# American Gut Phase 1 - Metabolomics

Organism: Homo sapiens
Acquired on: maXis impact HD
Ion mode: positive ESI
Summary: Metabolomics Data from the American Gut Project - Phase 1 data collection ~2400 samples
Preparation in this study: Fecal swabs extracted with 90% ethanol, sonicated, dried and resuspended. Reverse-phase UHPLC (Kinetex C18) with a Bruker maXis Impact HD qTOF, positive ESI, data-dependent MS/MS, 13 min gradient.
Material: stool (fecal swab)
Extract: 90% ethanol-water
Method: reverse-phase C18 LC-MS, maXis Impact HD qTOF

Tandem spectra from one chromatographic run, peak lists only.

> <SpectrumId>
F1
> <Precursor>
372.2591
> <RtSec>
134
103.041: 8
133.090: 8
177.111: 17
193.062: 8
229.923: 8
235.115: 10
239.149: 11
327.200: 100
351.162: 13
372.260: 55

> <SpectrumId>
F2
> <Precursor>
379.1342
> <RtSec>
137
207.054: 2
251.080: 3
261.129: 3
265.097: 2
277.097: 2
319.137: 14
321.113: 2
377.141: 100
379.134: 57

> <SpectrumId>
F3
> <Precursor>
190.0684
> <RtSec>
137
91.085: 5
126.042: 14
127.038: 4
133.015: 3
139.053: 7
148.056: 18
152.058: 3
161.065: 22
166.941: 5
190.068: 100

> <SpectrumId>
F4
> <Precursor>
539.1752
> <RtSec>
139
161.133: 2
195.055: 3
239.095: 2
312.936: 3
383.073: 2
391.198: 2
419.232: 7
420.231: 3
437.242: 3
539.175: 100

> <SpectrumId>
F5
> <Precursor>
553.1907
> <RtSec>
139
288.148: 6
317.165: 5
330.104: 10
380.249: 8
397.433: 5
413.948: 5
473.196: 9
539.224: 7
551.229: 6
553.192: 100

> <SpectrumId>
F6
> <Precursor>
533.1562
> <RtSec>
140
189.044: 5
251.083: 4
277.097: 8
365.145: 5
437.234: 100
438.240: 14
451.219: 7
453.200: 16
531.201: 5
533.154: 32

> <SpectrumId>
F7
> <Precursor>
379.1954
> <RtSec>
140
204.973: 8
212.060: 7
216.063: 8
267.147: 8
301.124: 9
331.958: 9
337.006: 8
340.087: 8
377.136: 9
379.193: 100

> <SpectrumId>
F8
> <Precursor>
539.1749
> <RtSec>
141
140.071: 3
271.032: 3
419.225: 10
437.241: 5
465.035: 3
466.858: 2
522.808: 2
523.248: 4
537.158: 2
539.174: 100

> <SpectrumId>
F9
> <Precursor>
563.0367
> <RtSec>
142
153.034: 4
159.120: 4
293.015: 100
294.017: 25
295.008: 10
311.027: 11
327.121: 4
438.240: 4
481.264: 5
561.184: 4

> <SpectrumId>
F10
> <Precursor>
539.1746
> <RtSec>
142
108.043: 4
116.032: 4
155.841: 2
156.011: 63
157.012: 5
271.033: 100
272.034: 6
419.227: 3
537.204: 2
539.175: 11

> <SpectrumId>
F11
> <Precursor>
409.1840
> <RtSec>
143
319.136: 2
407.189: 100
409.184: 53

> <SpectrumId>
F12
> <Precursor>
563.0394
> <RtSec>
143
156.010: 6
260.017: 6
271.029: 9
293.013: 100
294.014: 11
295.011: 16
311.018: 6
312.022: 6
363.008: 7
384.963: 7

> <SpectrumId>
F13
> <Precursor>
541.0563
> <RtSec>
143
92.049: 4
108.047: 2
156.012: 52
157.016: 4
271.032: 100
272.034: 15
273.030: 10

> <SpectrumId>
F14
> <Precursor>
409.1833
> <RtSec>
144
349.184: 7
407.189: 100
409.184: 70

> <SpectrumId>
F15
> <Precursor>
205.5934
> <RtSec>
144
124.987: 8
126.042: 9
139.051: 35
145.017: 10
148.056: 17
161.065: 89
163.028: 29
181.039: 28
183.078: 100
189.044: 12

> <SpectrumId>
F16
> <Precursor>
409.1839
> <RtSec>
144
349.184: 11
350.188: 2
407.189: 100
409.187: 18

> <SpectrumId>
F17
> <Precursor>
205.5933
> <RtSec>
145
119.001: 7
126.044: 9
139.053: 35
145.018: 20
148.058: 20
161.066: 89
163.028: 20
181.038: 16
183.078: 100
189.043: 13

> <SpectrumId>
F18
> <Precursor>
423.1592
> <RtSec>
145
177.046: 4
233.068: 6
251.077: 3
321.123: 4
363.165: 9
364.176: 3
381.114: 4
421.104: 3
421.171: 79
423.161: 100

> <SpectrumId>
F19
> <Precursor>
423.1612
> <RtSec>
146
277.102: 2
305.156: 2
363.160: 10
364.163: 3
421.169: 100
423.161: 37

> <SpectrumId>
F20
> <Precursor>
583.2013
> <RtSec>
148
133.087: 7
265.098: 5
339.353: 5
463.093: 5
463.250: 18
465.268: 3
483.273: 4
581.181: 4
581.244: 6
583.202: 100

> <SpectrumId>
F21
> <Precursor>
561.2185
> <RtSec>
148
189.061: 13
203.141: 8
241.097: 9
247.931: 8
272.039: 9
283.151: 10
332.974: 8
481.262: 100
482.271: 23
559.257: 19

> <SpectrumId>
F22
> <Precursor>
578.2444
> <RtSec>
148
163.028: 8
251.743: 8
321.127: 9
341.178: 7
352.139: 9
376.002: 7
377.081: 8
413.025: 8
481.260: 100
482.268: 34

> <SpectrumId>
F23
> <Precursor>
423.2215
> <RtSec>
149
86.060: 4
173.071: 4
277.088: 4
296.013: 5
354.171: 5
363.164: 8
376.198: 4
391.187: 5
421.167: 32
423.219: 100

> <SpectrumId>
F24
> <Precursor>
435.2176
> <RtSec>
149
117.057: 13
145.112: 12
188.977: 12
220.869: 10
319.148: 11
349.186: 19
379.203: 10
415.265: 13
433.211: 13
435.222: 100

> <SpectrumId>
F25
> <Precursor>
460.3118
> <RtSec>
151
89.060: 6
133.087: 13
134.087: 5
177.113: 5
221.135: 7
233.049: 4
415.255: 77
416.268: 7
443.229: 5
460.313: 100

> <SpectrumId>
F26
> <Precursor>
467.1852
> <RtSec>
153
207.055: 3
233.070: 6
251.081: 4
349.179: 4
407.188: 11
408.186: 4
409.180: 4
465.121: 3
465.197: 73
467.187: 100

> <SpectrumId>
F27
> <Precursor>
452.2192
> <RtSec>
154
393.211: 51
394.214: 9
395.214: 2
452.219: 100

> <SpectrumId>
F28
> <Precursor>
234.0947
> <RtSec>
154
103.035: 8
145.019: 8
161.069: 11
177.015: 10
178.062: 8
183.082: 31
183.150: 7
192.061: 10
205.091: 30
234.094: 100

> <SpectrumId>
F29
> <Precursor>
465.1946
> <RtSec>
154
133.087: 2
207.052: 3
251.080: 3
260.071: 2
289.090: 2
349.186: 4
407.188: 15
408.194: 2
409.191: 2
465.196: 100

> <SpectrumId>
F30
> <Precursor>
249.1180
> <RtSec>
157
161.067: 6
163.029: 3
174.072: 2
183.077: 7
189.043: 3
205.090: 4
207.053: 8
227.105: 12
233.070: 3
249.118: 100

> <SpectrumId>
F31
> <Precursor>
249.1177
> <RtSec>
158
145.018: 3
161.064: 6
163.029: 3
183.078: 6
189.044: 4
205.092: 6
207.054: 8
227.105: 17
233.073: 4
249.118: 100

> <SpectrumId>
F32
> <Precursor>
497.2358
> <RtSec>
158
437.237: 7
495.241: 100
497.236: 61

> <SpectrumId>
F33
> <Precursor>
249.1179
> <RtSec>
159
161.066: 14
163.030: 4
183.078: 6
189.039: 3
196.088: 5
205.091: 3
207.053: 6
227.105: 19
233.070: 4
249.118: 100

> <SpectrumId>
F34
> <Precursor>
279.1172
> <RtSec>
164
147.036: 28
160.043: 25
179.000: 16
182.058: 46
204.074: 30
205.013: 23
226.089: 15
235.097: 17
249.044: 26
279.118: 100

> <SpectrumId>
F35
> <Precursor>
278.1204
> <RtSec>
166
139.050: 11
152.060: 12
161.066: 10
174.071: 14
182.058: 10
183.078: 19
196.085: 8
205.085: 9
227.105: 19
278.119: 100

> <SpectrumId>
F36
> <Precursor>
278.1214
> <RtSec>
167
90.977: 8
113.035: 11
133.033: 13
152.061: 9
181.046: 9
182.061: 8
225.091: 19
227.094: 11
240.078: 9
278.120: 100

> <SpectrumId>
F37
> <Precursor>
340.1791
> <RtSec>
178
89.059: 1
133.085: 1
144.077: 1
220.094: 1
233.140: 1
337.674: 2
338.173: 4
338.671: 2
340.180: 100

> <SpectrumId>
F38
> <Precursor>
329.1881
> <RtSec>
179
89.060: 100
90.063: 7
133.085: 44
144.078: 46
166.090: 44
177.113: 27
188.106: 24
210.117: 10
221.136: 6
283.177: 6

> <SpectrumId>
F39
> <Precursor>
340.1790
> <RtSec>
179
89.062: 2
120.047: 1
133.083: 1
144.080: 1
177.111: 2
217.103: 1
251.085: 1
338.176: 3
338.675: 2
340.180: 100

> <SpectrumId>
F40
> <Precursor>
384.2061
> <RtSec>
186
89.060: 11
133.085: 3
166.089: 5
177.115: 3
188.103: 3
360.215: 2
373.715: 3
381.698: 5
382.203: 4
384.205: 100

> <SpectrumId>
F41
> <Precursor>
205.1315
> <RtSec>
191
117.927: 8
122.106: 8
176.087: 8
178.121: 26
185.039: 9
191.042: 9
194.044: 10
203.043: 17
203.182: 7
205.134: 100

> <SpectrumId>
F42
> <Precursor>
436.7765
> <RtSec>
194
89.060: 100
133.087: 94
144.078: 18
155.099: 22
166.090: 17
177.113: 64
188.103: 21
199.126: 23
221.139: 33
435.221: 37

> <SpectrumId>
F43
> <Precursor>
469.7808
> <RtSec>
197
89.060: 100
133.086: 66
144.077: 28
177.110: 28
188.104: 43
210.117: 24
232.129: 19
254.143: 25
461.267: 38
461.771: 18

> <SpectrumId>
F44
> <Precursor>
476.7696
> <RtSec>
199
89.060: 38
103.040: 45
133.088: 100
151.069: 31
166.089: 47
177.115: 31
188.103: 36
468.253: 40
468.762: 41
476.771: 43

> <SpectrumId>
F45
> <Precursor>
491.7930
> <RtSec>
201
89.060: 100
103.041: 19
133.086: 52
166.091: 22
177.111: 46
188.106: 49
221.138: 21
254.141: 24
483.285: 48
483.783: 24

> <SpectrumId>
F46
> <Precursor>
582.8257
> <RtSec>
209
89.059: 12
133.086: 24
177.114: 19
254.144: 8
571.333: 11
571.840: 14
579.845: 24
580.342: 19
580.851: 12
582.824: 100

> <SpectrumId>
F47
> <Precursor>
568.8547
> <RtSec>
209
89.060: 63
133.086: 100
166.090: 23
177.113: 56
188.104: 30
210.118: 16
221.139: 32
232.130: 18
254.144: 22
567.299: 26

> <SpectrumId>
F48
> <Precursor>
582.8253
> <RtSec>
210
89.061: 29
133.086: 50
177.113: 17
188.102: 16
232.129: 17
571.335: 39
571.837: 24
579.844: 49
580.345: 19
582.828: 100

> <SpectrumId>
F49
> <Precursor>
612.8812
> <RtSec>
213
89.060: 72
133.087: 100
177.113: 56
188.108: 16
221.139: 26
232.127: 19
254.145: 17
265.169: 19
611.322: 35
612.886: 20

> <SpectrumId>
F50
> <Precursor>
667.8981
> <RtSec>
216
87.042: 11
89.060: 84
124.080: 11
133.087: 86
177.113: 26
221.142: 32
659.388: 44
659.888: 14
665.425: 44
667.899: 100

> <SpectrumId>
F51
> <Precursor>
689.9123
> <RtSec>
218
89.060: 40
133.085: 44
166.091: 13
177.116: 28
678.924: 16
681.399: 26
681.902: 25
687.430: 32
687.933: 22
689.906: 100

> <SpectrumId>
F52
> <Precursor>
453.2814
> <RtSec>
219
89.059: 46
102.067: 15
133.087: 60
146.097: 10
166.090: 15
177.110: 20
215.127: 100
221.139: 17
303.179: 11
435.251: 18

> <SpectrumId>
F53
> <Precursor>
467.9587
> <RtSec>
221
87.041: 31
89.060: 100
102.069: 19
124.080: 26
133.087: 92
155.098: 27
177.114: 43
215.126: 62
221.140: 19
453.271: 21

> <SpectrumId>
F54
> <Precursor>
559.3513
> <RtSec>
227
89.059: 14
133.087: 19
215.129: 100
216.131: 23
259.154: 11
523.314: 45
541.325: 21
557.310: 26
557.642: 25
559.355: 13

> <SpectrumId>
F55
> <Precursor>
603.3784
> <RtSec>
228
89.059: 10
133.086: 8
197.116: 5
215.128: 100
216.134: 15
259.156: 7
303.182: 11
567.335: 13
585.352: 13
603.378: 23

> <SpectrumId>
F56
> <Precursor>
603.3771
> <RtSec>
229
89.060: 17
133.085: 13
215.129: 100
259.158: 11
303.181: 12
347.207: 7
567.338: 15
568.343: 8
585.348: 31
603.382: 24

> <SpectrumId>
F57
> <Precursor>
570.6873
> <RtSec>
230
89.061: 29
124.081: 15
133.085: 100
166.089: 21
177.114: 45
188.102: 23
199.125: 21
210.125: 12
215.128: 18
221.142: 16

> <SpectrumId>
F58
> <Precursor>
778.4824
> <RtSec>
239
215.129: 100
241.140: 10
259.156: 28
303.178: 18
340.125: 11
604.414: 9
634.148: 10
661.403: 11
776.356: 10
778.486: 88

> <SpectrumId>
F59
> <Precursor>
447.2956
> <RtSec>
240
133.087: 3
193.050: 8
237.077: 6
295.168: 3
385.090: 2
427.237: 3
429.124: 3
430.127: 3
445.254: 3
447.294: 100

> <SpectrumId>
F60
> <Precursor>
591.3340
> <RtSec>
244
87.046: 7
89.060: 17
117.091: 11
124.082: 10
133.087: 17
146.095: 13
177.107: 7
199.130: 16
309.177: 7
591.334: 100

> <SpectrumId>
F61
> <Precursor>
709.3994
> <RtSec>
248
133.086: 13
177.112: 15
253.202: 7
307.177: 8
331.192: 8
467.076: 7
609.292: 8
625.383: 13
707.406: 8
709.405: 100

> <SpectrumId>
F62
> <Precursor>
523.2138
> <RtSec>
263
89.058: 16
110.063: 14
146.097: 23
168.107: 11
182.020: 12
265.152: 11
464.193: 22
521.208: 12
521.330: 19
523.218: 100

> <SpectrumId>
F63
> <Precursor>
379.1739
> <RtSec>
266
79.040: 5
105.072: 5
120.093: 5
133.103: 8
259.130: 5
301.167: 6
319.153: 27
320.154: 6
361.283: 14
379.175: 100

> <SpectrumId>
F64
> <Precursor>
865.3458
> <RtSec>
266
89.058: 12
237.067: 11
345.229: 9
385.100: 12
429.116: 15
430.130: 10
519.989: 10
709.348: 10
861.392: 9
865.342: 100

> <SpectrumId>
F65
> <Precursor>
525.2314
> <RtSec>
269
89.058: 13
117.070: 11
133.087: 15
145.099: 24
227.145: 11
405.188: 20
465.209: 17
486.654: 11
523.209: 17
525.235: 100

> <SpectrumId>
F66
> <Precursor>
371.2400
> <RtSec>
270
74.991: 12
177.129: 21
210.922: 9
237.145: 17
247.935: 9
285.135: 9
330.196: 23
334.032: 10
369.235: 34
371.238: 100

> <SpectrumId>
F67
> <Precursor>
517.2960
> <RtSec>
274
89.059: 13
131.069: 11
133.089: 23
143.089: 13
157.101: 16
303.010: 12
397.115: 12
443.266: 11
515.618: 12
517.298: 100

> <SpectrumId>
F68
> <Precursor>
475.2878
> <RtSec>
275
81.072: 9
117.067: 8
148.098: 10
166.087: 9
179.106: 8
243.063: 8
251.085: 10
430.278: 9
473.276: 21
475.289: 100

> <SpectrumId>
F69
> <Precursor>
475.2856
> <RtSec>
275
131.081: 11
135.080: 10
149.029: 9
183.017: 9
359.762: 9
371.239: 22
383.042: 9
399.189: 10
473.266: 13
475.286: 100

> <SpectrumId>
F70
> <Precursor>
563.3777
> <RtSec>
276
89.058: 4
133.087: 8
149.088: 3
196.087: 4
237.151: 4
305.274: 4
339.177: 5
560.878: 5
561.326: 25
563.378: 100

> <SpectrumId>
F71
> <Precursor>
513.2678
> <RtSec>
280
89.059: 10
166.093: 8
241.183: 7
329.124: 10
342.905: 7
386.093: 7
461.222: 8
511.254: 13
511.310: 8
513.268: 100

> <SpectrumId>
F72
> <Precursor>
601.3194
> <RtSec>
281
144.077: 6
161.091: 6
251.978: 6
520.296: 7
534.917: 5
539.263: 6
582.315: 7
599.271: 13
599.319: 7
601.318: 100

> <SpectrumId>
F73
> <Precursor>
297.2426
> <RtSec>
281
95.084: 69
99.043: 81
105.048: 66
121.101: 90
135.117: 81
160.123: 83
172.126: 61
172.156: 56
179.139: 100
187.151: 56

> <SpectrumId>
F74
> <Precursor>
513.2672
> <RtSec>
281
109.103: 10
119.086: 10
132.100: 12
155.067: 9
223.082: 11
377.143: 11
412.163: 16
439.135: 11
511.247: 27
513.266: 100

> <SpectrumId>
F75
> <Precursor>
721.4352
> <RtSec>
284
181.103: 10
203.073: 11
222.135: 14
311.103: 11
343.131: 13
705.610: 13
718.372: 12
718.408: 15
719.418: 21
721.444: 100

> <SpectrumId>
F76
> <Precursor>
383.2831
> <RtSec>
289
133.086: 4
171.138: 100
172.141: 18
365.255: 11
366.257: 6

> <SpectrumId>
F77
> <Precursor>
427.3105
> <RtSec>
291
89.060: 2
133.085: 2
171.139: 100
172.141: 11
409.281: 14
410.288: 3
427.307: 2

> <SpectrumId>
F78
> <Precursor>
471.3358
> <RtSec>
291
89.059: 3
133.085: 3
171.138: 100
172.142: 12
453.307: 13
454.310: 4
471.334: 3

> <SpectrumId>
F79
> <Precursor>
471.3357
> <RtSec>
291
89.060: 3
133.086: 3
171.139: 100
172.142: 10
453.306: 16
454.310: 4
471.337: 3

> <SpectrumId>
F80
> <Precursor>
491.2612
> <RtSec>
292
129.059: 3
171.140: 9
247.113: 4
313.162: 4
343.215: 3
445.241: 4
488.272: 5
489.203: 4
489.268: 68
491.265: 100

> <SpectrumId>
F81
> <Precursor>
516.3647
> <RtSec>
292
89.060: 3
133.086: 4
171.139: 100
172.142: 11
177.112: 2
497.333: 17
498.336: 5
514.359: 19

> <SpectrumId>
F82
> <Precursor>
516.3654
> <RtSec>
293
89.060: 4
133.086: 5
171.138: 100
172.142: 13
177.112: 2
497.333: 20
498.337: 5
514.359: 21

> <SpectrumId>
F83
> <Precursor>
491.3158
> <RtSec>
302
89.061: 31
133.084: 23
171.141: 100
193.053: 16
199.134: 15
200.170: 14
377.217: 16
429.165: 14
457.277: 14
489.270: 17

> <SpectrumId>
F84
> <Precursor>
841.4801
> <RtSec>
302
89.060: 8
143.086: 6
171.138: 10
190.098: 5
479.731: 5
489.282: 6
519.323: 6
546.332: 5
837.519: 7
841.477: 100

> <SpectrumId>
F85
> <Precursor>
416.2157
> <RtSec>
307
91.055: 2
119.086: 100
120.091: 4
129.057: 4
133.066: 3
135.081: 21
136.083: 3
414.203: 2

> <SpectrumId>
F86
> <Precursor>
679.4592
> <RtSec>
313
89.062: 3
199.148: 6
259.172: 3
260.171: 2
321.241: 3
339.258: 3
357.150: 3
676.510: 3
677.410: 5
679.460: 100

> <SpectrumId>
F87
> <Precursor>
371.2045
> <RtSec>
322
175.103: 6
177.053: 15
233.233: 4
240.102: 4
281.182: 4
319.256: 4
346.212: 5
363.203: 4
369.133: 5
371.205: 100

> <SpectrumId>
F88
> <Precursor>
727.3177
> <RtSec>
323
225.165: 19
226.164: 11
269.216: 12
283.211: 11
605.278: 11
665.321: 22
667.302: 12
667.336: 13
725.334: 64
727.322: 100

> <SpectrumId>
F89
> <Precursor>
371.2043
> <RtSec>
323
145.032: 6
175.096: 7
177.053: 15
231.095: 6
239.179: 7
253.219: 6
328.201: 12
346.205: 6
347.196: 7
371.206: 100

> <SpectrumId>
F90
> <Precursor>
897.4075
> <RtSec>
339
119.085: 15
135.115: 19
171.121: 15
277.195: 19
337.228: 21
397.240: 17
717.343: 16
839.377: 16
895.397: 14
897.409: 100

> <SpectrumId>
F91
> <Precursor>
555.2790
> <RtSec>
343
89.059: 8
95.086: 7
177.128: 9
375.208: 7
473.343: 10
495.260: 12
548.961: 7
553.277: 12
553.321: 7
555.275: 100

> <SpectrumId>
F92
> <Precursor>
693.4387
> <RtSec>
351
175.149: 6
315.232: 5
517.273: 7
575.312: 5
616.339: 4
635.340: 10
637.326: 7
690.447: 11
691.459: 11
693.439: 100

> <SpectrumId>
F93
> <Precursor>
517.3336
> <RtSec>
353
203.178: 11
227.205: 6
258.246: 8
261.219: 6
441.283: 6
443.274: 7
449.167: 9
468.302: 8
472.182: 8
517.337: 100

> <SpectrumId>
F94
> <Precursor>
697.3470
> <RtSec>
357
385.178: 10
395.251: 9
455.276: 9
515.298: 10
577.300: 13
635.342: 18
637.321: 15
638.327: 9
695.359: 81
697.344: 100

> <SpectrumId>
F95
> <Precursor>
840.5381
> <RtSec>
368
89.060: 2
133.086: 3
227.200: 3
228.206: 2
639.357: 3
836.587: 2
837.503: 7
838.005: 7
838.504: 3
840.538: 100

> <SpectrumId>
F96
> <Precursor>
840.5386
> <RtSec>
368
89.060: 1
227.202: 3
228.206: 2
639.357: 2
836.585: 2
837.506: 3
838.001: 2
838.505: 2
840.538: 100

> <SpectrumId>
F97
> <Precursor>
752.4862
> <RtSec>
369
89.060: 2
133.087: 3
177.113: 2
227.202: 2
228.203: 1
551.305: 3
749.453: 5
749.954: 4
750.453: 2
752.486: 100

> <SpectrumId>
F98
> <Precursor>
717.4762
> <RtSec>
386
133.087: 6
149.098: 4
165.092: 4
177.115: 4
309.281: 6
326.287: 4
655.356: 4
714.534: 8
715.456: 10
717.473: 100

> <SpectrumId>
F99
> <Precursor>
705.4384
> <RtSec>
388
89.059: 8
133.085: 9
201.166: 5
283.248: 13
343.270: 7
403.281: 7
643.363: 10
702.497: 15
703.426: 9
705.440: 100

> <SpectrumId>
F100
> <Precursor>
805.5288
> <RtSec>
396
133.087: 3
147.118: 4
169.104: 3
171.117: 2
173.137: 2
309.257: 3
507.282: 3
729.395: 2
803.492: 3
805.530: 100
